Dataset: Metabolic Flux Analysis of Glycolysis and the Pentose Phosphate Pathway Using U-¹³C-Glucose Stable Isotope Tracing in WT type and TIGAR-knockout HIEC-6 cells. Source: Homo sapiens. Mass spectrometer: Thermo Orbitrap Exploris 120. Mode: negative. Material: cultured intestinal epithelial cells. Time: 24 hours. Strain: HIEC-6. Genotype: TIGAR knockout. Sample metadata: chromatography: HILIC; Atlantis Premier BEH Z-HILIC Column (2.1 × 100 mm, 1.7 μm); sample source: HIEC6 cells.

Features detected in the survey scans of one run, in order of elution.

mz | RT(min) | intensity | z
633.0730 | 5.57 | 3.7e5 | -
111.0200 | 5.57 | 3.6e5 | -
265.0426 | 5.57 | 3.0e5 | -
316.7791 | 5.57 | 2.9e5 | -
289.9366 | 5.57 | 2.6e5 | -
671.0185 | 5.57 | 2.3e5 | 1
101.0244 | 5.57 | 2.4e5 | -
200.9497 | 5.57 | 2.3e5 | -
137.8919 | 5.58 | 2.7e5 | -
117.9287 | 5.61 | 1.6e6 | -
192.9114 | 5.61 | 1.1e6 | -
114.9341 | 5.61 | 6.9e5 | -
176.8953 | 5.61 | 7.9e5 | -
211.9292 | 5.61 | 2.3e5 | -
192.9114 | 5.62 | 1.0e6 | -
177.9031 | 5.63 | 3.1e5 | -
236.9713 | 5.63 | 1.5e6 | 1
190.9860 | 5.63 | 2.7e5 | -
117.9287 | 5.64 | 1.6e6 | -
114.9341 | 5.64 | 6.8e5 | -
99.9257 | 5.64 | 3.4e5 | -
191.9839 | 5.64 | 7.4e5 | -
118.9183 | 5.64 | 2.9e5 | -
129.0194 | 5.64 | 2.0e5 | -
272.8832 | 5.65 | 2.0e6 | -
147.0299 | 5.65 | 2.4e5 | -
214.8594 | 5.66 | 1.8e6 | -
336.0694 | 5.66 | 1.3e6 | 1
218.8519 | 5.66 | 9.3e5 | 1
199.8510 | 5.66 | 7.9e5 | -
276.8205 | 5.66 | 5.5e5 | -
292.8367 | 5.66 | 5.3e5 | -
200.8512 | 5.66 | 2.2e5 | -
333.0593 | 5.66 | 2.1e6 | 1
274.8723 | 5.66 | 8.0e5 | -
198.9177 | 5.66 | 7.3e5 | -
333.9541 | 5.66 | 6.4e5 | -
432.9845 | 5.66 | 3.4e5 | -
435.9945 | 5.66 | 2.4e5 | -
213.9083 | 5.66 | 8.4e5 | -
